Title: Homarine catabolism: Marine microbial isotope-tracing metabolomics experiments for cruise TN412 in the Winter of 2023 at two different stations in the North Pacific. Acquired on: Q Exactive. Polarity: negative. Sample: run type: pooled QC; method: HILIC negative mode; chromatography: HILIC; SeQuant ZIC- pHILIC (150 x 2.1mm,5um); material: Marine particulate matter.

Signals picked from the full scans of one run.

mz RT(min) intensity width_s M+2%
71.013 17.36 5.4e4 34 -
188.083 17.36 4.3e4 19 -
98.035 17.37 1.8e5 24 -
110.024 17.37 1.0e5 47 -
108.044 17.37 7.0e4 21 -
226.898 17.37 4.8e4 13 -
61.002 17.39 2.4e5 9 -
121.029 17.39 1.3e5 47 -
80.916 17.39 6.5e4 46 -
61.004 17.39 4.7e4 7 -
139.062 17.39 4.7e4 14 -
214.081 17.40 1.2e5 9 -
265.910 17.40 5.6e4 7 -
100.039 17.42 1.1e5 38 -
156.041 17.43 6.4e4 23 -
115.029 17.45 1.4e5 18 -
209.009 17.46 2.7e5 9 -
72.992 17.48 8.6e4 31 -
253.903 17.48 4.5e4 6 -
165.019 17.50 9.2e4 11 -
100.003 17.50 6.8e4 52 -
153.030 17.50 5.8e4 9 -
164.046 17.51 1.8e5 37 -
149.082 17.51 6.6e4 20 -
203.057 17.51 6.1e4 13 -
168.077 17.51 4.9e4 31 -
210.059 17.53 1.3e5 32 -
94.963 17.53 5.3e4 58 -
127.014 17.53 4.5e4 11 -
253.085 17.53 4.5e4 12 -
135.019 17.54 8.5e4 48 -
84.044 17.54 7.9e4 14 -
61.027 17.54 7.8e4 19 -
116.034 17.54 7.2e4 15 -
239.105 17.54 6.7e4 33 -
96.044 17.54 6.3e4 12 -
85.040 17.54 5.9e4 48 -
85.003 17.54 5.5e4 10 -
322.919 17.54 4.5e4 24 -
111.055 17.56 4.2e5 37 -
125.035 17.56 3.3e5 16 -
98.024 17.56 3.1e5 8 -
111.019 17.56 2.9e5 33 -
152.046 17.56 2.6e5 13 -
84.019 17.56 2.0e5 33 -
139.050 17.56 1.9e5 32 -
140.046 17.56 1.9e5 33 -
114.019 17.56 1.8e5 34 -
165.078 17.56 1.7e5 13 -
104.024 17.56 1.6e5 18 -
96.008 17.56 1.5e5 12 -
112.039 17.56 1.2e5 21 -
229.084 17.56 1.0e5 14 -
154.061 17.56 9.1e4 19 -
141.030 17.56 8.6e4 18 -
115.014 17.56 8.6e4 12 -
241.085 17.56 7.5e4 17 -
129.030 17.56 7.1e4 37 -
207.088 17.56 7.0e4 28 -
226.073 17.56 6.4e4 33 -
115.050 17.56 6.0e4 12 -
151.070 17.56 5.8e4 18 -
71.013 17.56 5.6e4 5 -
99.055 17.56 5.6e4 42 -
122.024 17.56 5.1e4 12 -
168.041 17.56 5.0e4 9 -
129.045 17.56 4.7e4 15 -
223.074 17.56 4.6e4 18 -
132.983 17.57 3.8e5 272 -
137.071 17.57 4.7e4 9 -
141.966 17.57 4.3e4 17 -
138.066 17.59 3.3e5 37 -
97.040 17.59 3.1e5 37 -
94.029 17.59 2.0e5 37 -
166.062 17.59 1.8e5 17 -
123.019 17.59 1.6e5 35 -
184.062 17.59 1.5e5 18 -
156.056 17.59 1.5e5 15 -
137.046 17.59 1.5e5 10 -
117.045 17.59 1.2e5 9 -
204.089 17.59 1.1e5 9 -
151.051 17.59 1.1e5 26 -
199.062 17.59 1.0e5 9 -
177.041 17.59 9.1e4 15 -
95.060 17.59 8.4e4 18 -
131.061 17.59 7.9e4 16 -
178.073 17.59 7.4e4 36 -
215.094 17.59 6.5e4 7 -
255.100 17.59 6.5e4 24 -
158.055 17.59 6.5e4 17 -
218.068 17.59 6.0e4 46 -
160.070 17.59 5.3e4 18 -
230.068 17.59 5.3e4 13 -
246.100 17.59 5.2e4 26 -
224.094 17.59 5.1e4 27 -
107.060 17.59 4.8e4 13 -
197.083 17.59 4.7e4 17 -
146.035 17.60 2.7e5 17 -
176.046 17.60 9.1e4 47 -
164.065 17.60 8.2e4 20 -
147.056 17.60 7.9e4 20 -
149.054 17.60 7.9e4 24 -
243.100 17.60 7.3e4 49 -
170.047 17.60 7.2e4 38 -
141.066 17.60 6.5e4 37 -
185.046 17.60 6.3e4 20 -
136.939 17.60 5.7e4 27 -
192.077 17.60 5.4e4 11 -
108.032 17.60 5.1e4 14 -
304.921 17.60 4.6e4 57 -
126.066 17.60 4.4e4 16 -
61.017 17.62 2.3e5 12 -
189.042 17.64 4.9e4 13 -
198.956 17.65 7.5e4 74 -
61.017 17.67 4.0e5 6 -
200.094 17.67 1.6e5 8 -
134.894 17.67 9.3e4 17 -
118.926 17.67 6.9e4 13 -
181.073 17.67 5.2e4 12 -
186.067 17.67 4.7e4 17 -
194.906 17.68 1.6e5 18 -
95.979 17.68 5.9e4 19 -
117.928 17.70 2.6e5 16 -
214.081 17.70 1.5e5 98 -
114.933 17.70 1.3e5 13 -
173.977 17.70 5.7e4 28 -
211.912 17.70 4.4e4 8 -
99.925 17.71 9.8e4 15 -
256.911 17.73 6.7e4 7 -
129.055 17.73 4.9e4 7 -
338.896 17.73 4.8e4 5 -
76.990 17.74 3.0e5 260 -
61.036 17.74 7.5e4 64 -
71.013 17.74 5.3e4 19 -
256.947 17.76 7.8e4 90 -
122.054 17.76 5.1e4 6 -
93.018 17.76 4.6e4 11 -
274.909 17.77 5.5e4 18 -
125.035 17.79 2.9e5 7 -
69.008 17.79 2.8e5 9 -
111.019 17.79 2.0e5 7 -
113.035 17.79 1.9e5 6 -
100.039 17.79 1.1e5 12 -
93.045 17.79 8.7e4 6 -
115.050 17.79 6.3e4 6 -
108.032 17.79 5.6e4 6 -
126.019 17.79 5.1e4 9 -
172.070 17.79 4.4e4 9 -
139.062 17.79 4.3e4 9 -
65.997 17.81 4.0e5 8 -
138.066 17.81 2.9e5 8 -
89.013 17.81 2.9e5 6 -
76.987 17.81 2.8e5 7 -
177.078 17.81 2.8e5 8 -
202.073 17.81 2.3e5 6 -
67.029 17.81 2.2e5 8 -
108.056 17.81 2.1e5 6 -
135.055 17.81 2.1e5 6 -
120.019 17.81 1.8e5 6 -
61.115 17.81 1.8e5 7 -
174.067 17.81 1.8e5 6 -
201.078 17.81 1.7e5 6 -
191.093 17.81 1.4e5 7 -
108.039 17.81 1.4e5 8 -
178.062 17.81 1.4e5 6 -
142.040 17.81 1.3e5 6 -
185.083 17.81 1.3e5 8 -
193.073 17.81 1.3e5 6 -
210.078 17.81 1.2e5 6 -
147.030 17.81 1.2e5 6 -
225.089 17.81 1.2e5 7 -
158.072 17.81 1.1e5 7 -
158.035 17.81 9.9e4 25 -
115.029 17.81 9.6e4 7 -
180.077 17.81 9.3e4 9 -
176.082 17.81 9.2e4 8 -
137.940 17.81 9.0e4 26 -
154.061 17.81 8.3e4 7 -
224.094 17.81 8.2e4 6 -
232.084 17.81 7.5e4 28 -
167.057 17.81 7.0e4 41 -
217.073 17.81 7.0e4 5 -
101.035 17.81 6.8e4 53 -
182.047 17.81 6.7e4 7 -
125.071 17.81 6.2e4 25 -
103.029 17.81 6.0e4 7 -
118.004 17.81 5.9e4 7 -
215.094 17.81 5.8e4 10 -
96.044 17.81 5.4e4 8 -
141.066 17.81 5.2e4 6 -
119.035 17.81 5.1e4 6 -
149.071 17.81 5.1e4 4 -
152.082 17.81 5.0e4 7 -
135.038 17.81 4.5e4 6 -
220.084 17.82 7.4e4 26 -
174.941 17.82 4.8e4 84 -
142.962 17.85 5.2e4 92 -
256.911 17.91 4.9e4 9 -
137.940 17.95 1.1e5 8 -
203.929 17.99 5.1e4 16 -
241.084 17.99 4.6e4 13 -
253.903 18.01 4.9e4 8 -
212.018 18.01 4.2e4 48 -
112.936 18.02 4.2e5 11 -
100.985 18.02 1.8e5 139 -
214.933 18.04 7.3e4 12 -
150.959 18.04 4.6e4 8 -
61.002 18.05 7.6e4 9 -
61.005 18.07 5.0e4 12 -
115.014 18.10 5.3e4 29 -
137.940 18.13 1.4e5 38 -
243.100 18.13 5.1e4 14 -
207.088 18.13 4.7e4 6 -
111.055 18.15 2.7e5 48 -
141.030 18.15 4.8e4 10 -
93.028 18.16 5.7e4 15 -
101.035 18.16 5.2e4 11 -
135.944 18.18 3.6e5 48 -
61.017 18.23 2.6e5 15 -
61.017 18.24 4.1e5 7 -
122.071 18.24 6.3e4 41 -
212.236 18.24 4.5e4 6 -
203.057 18.24 4.5e4 32 -
61.027 18.26 7.7e4 23 -
222.915 18.26 6.6e4 61 -
217.073 18.26 4.8e4 17 -
156.056 18.27 8.2e4 7 -
173.977 18.27 5.3e4 53 -
229.084 18.27 4.5e4 12 -
123.030 18.29 4.9e4 33 -
96.019 18.29 4.7e4 26 -
96.959 18.32 2.6e5 109 -
172.070 18.32 5.3e4 19 -
76.987 18.33 2.2e5 13 -
228.089 18.33 1.1e5 5 -
119.060 18.33 1.1e5 18 -
117.020 18.33 1.0e5 22 -
110.024 18.33 9.7e4 9 -
191.057 18.33 8.2e4 16 -
172.051 18.33 5.9e4 7 -
93.045 18.33 5.7e4 36 -
199.062 18.33 5.6e4 27 -
255.100 18.33 5.4e4 33 -
232.084 18.33 5.4e4 9 -
85.040 18.33 5.2e4 39 -
226.074 18.33 5.1e4 38 -
170.047 18.33 4.9e4 23 -
177.041 18.33 4.8e4 30 -
108.044 18.33 4.7e4 37 -
218.068 18.33 4.7e4 8 -
128.034 18.33 4.3e4 28 -
151.062 18.35 8.3e4 32 -
116.034 18.35 5.8e4 22 -
239.105 18.35 5.2e4 9 -
211.074 18.35 4.9e4 30 -
322.919 18.35 4.8e4 48 -
176.057 18.35 4.7e4 33 -
141.030 18.35 4.5e4 21 -
184.938 18.36 7.3e4 63 -
248.922 18.36 4.7e4 11 -
211.912 18.38 5.6e4 15 -
149.962 18.38 5.1e4 39 -
164.057 18.38 4.8e4 7 -
61.004 18.40 6.0e4 37 -
112.051 18.40 4.5e4 26 -
214.080 18.41 1.3e5 42 -
180.077 18.41 7.0e4 14 -
61.001 18.43 3.1e5 15 -
119.024 18.43 1.7e5 13 -
161.083 18.43 1.3e5 15 -
249.970 18.43 5.3e4 159 -
243.100 18.43 5.2e4 24 -
131.043 18.43 4.6e4 17 -
168.041 18.43 4.6e4 7 -
237.089 18.43 4.4e4 24 -
158.055 18.43 4.2e4 15 -
61.027 18.44 5.8e4 4 -
203.929 18.44 5.3e4 44 -
207.088 18.44 4.6e4 13 -
61.027 18.49 5.6e4 8 -
274.909 18.49 5.0e4 14 -
61.017 18.55 3.6e5 4 -
76.987 18.55 2.8e5 5 -
191.975 18.55 6.3e4 26 -
248.923 18.55 4.4e4 11 -
135.944 18.57 2.9e5 29 -
213.074 18.57 1.5e5 9 -
145.097 18.57 6.2e4 21 -
256.911 18.58 4.3e4 13 -
117.020 18.60 6.7e4 7 -
176.057 18.61 6.1e4 7 -
167.057 18.61 4.2e4 12 -
241.085 18.64 4.3e4 8 -
245.914 18.68 6.2e4 30 -
107.043 18.71 3.0e5 6 -
255.100 18.71 5.3e4 22 -
112.051 18.71 4.6e4 14 -
164.065 18.71 4.4e4 35 -
61.017 18.72 3.2e5 5 -
236.915 18.72 5.1e4 20 -
61.027 18.74 6.4e4 13 -
76.987 18.75 3.0e5 7 -
140.046 18.75 1.5e5 14 -
204.089 18.75 7.6e4 11 -
115.014 18.75 6.2e4 16 -
96.044 18.75 5.8e4 36 -
148.062 18.75 4.5e4 12 -
61.017 18.77 1.7e5 7 -
117.020 18.77 1.0e5 7 -
188.094 18.77 4.7e4 29 -
207.088 18.77 4.6e4 16 -
121.059 18.78 4.4e4 19 -
125.071 18.80 5.1e4 21 -
157.011 18.80 4.3e4 16 -
214.081 18.83 1.2e5 18 -
256.911 18.83 4.9e4 16 -
150.959 18.83 4.4e4 55 -
61.027 18.85 7.1e4 19 -
230.105 18.85 4.5e4 24 -
108.044 18.85 4.5e4 70 -
118.004 18.85 4.4e4 34 -
131.060 18.85 4.4e4 9 -
322.919 18.86 4.4e4 25 -
148.112 18.91 5.2e4 13 -
61.017 18.94 1.9e5 4 -
100.985 18.94 1.8e5 21 -
121.029 18.94 1.1e5 65 -
71.013 18.99 4.3e4 9 -
61.002 19.00 2.2e5 8 -
98.966 19.02 4.3e4 83 -
100.003 19.03 4.8e4 10 -
260.874 19.05 9.2e4 12 -
300.854 19.06 9.8e4 15 -
61.027 19.08 7.6e4 29 -
260.861 19.08 6.8e4 14 -
78.958 19.09 2.3e5 11 -
168.077 19.09 5.3e4 6 -
282.856 19.09 4.4e4 8 -
141.066 19.09 4.3e4 43 -
243.100 19.14 4.4e4 30 -
138.931 19.16 1.5e5 12 -
178.073 19.17 4.7e4 59 -
121.059 19.17 4.5e4 46 -
135.038 19.17 4.4e4 7 -
149.035 19.17 4.3e4 36 -
148.062 19.20 5.8e4 50 -
173.977 19.25 5.0e4 48 -
257.922 19.25 4.9e4 6 -
207.953 19.25 4.3e4 14 -
214.081 19.30 1.2e5 24 -
61.001 19.31 1.9e5 6 -
142.962 19.31 4.6e4 12 -
217.073 19.33 5.2e4 7 -
232.924 19.34 4.8e4 4 -
203.057 19.36 6.3e4 18 -
213.074 19.37 1.3e5 8 -
115.014 19.37 5.6e4 24 -
182.056 19.41 4.9e4 7 -
141.066 19.41 4.8e4 12 -
164.065 19.44 5.4e4 63 -
96.044 19.44 5.1e4 38 -
222.915 19.45 6.0e4 208 -
173.104 19.47 1.5e5 22 -
207.088 19.47 5.8e4 41 -
174.941 19.47 4.6e4 36 -
131.082 19.47 4.6e4 18 -
61.017 19.50 3.2e5 7 -
274.909 19.50 6.1e4 8 -
283.638 19.50 4.3e4 204 -
100.003 19.51 5.1e4 30 -
162.030 19.53 4.8e4 27 -
214.081 19.55 1.4e5 61 -
61.017 19.56 2.5e5 5 -
61.002 19.56 1.9e5 5 -
201.078 19.56 1.1e5 23 -
210.059 19.56 1.1e5 19 -
61.027 19.56 6.7e4 23 -
93.045 19.56 5.7e4 32 -
211.074 19.56 5.7e4 20 -
192.077 19.56 4.5e4 15 -
257.922 19.56 4.4e4 14 -
124.051 19.58 4.1e5 105 -
76.987 19.58 2.2e5 21 -
146.035 19.58 1.8e5 28 -
140.046 19.58 1.8e5 34 -
96.056 19.58 1.7e5 50 -
117.020 19.58 1.3e5 11 -
210.078 19.58 9.6e4 15 -
205.073 19.58 9.0e4 24 -
176.057 19.58 7.9e4 17 -
149.035 19.58 7.4e4 12 -
93.028 19.58 6.7e4 15 -
141.030 19.58 5.9e4 52 -
118.004 19.58 5.5e4 13 -
135.038 19.58 4.8e4 18 -
115.050 19.58 4.8e4 28 -
149.082 19.58 4.7e4 9 -
137.071 19.58 4.4e4 8 -
240.089 19.58 4.3e4 20 -
80.024 19.58 4.3e4 11 -
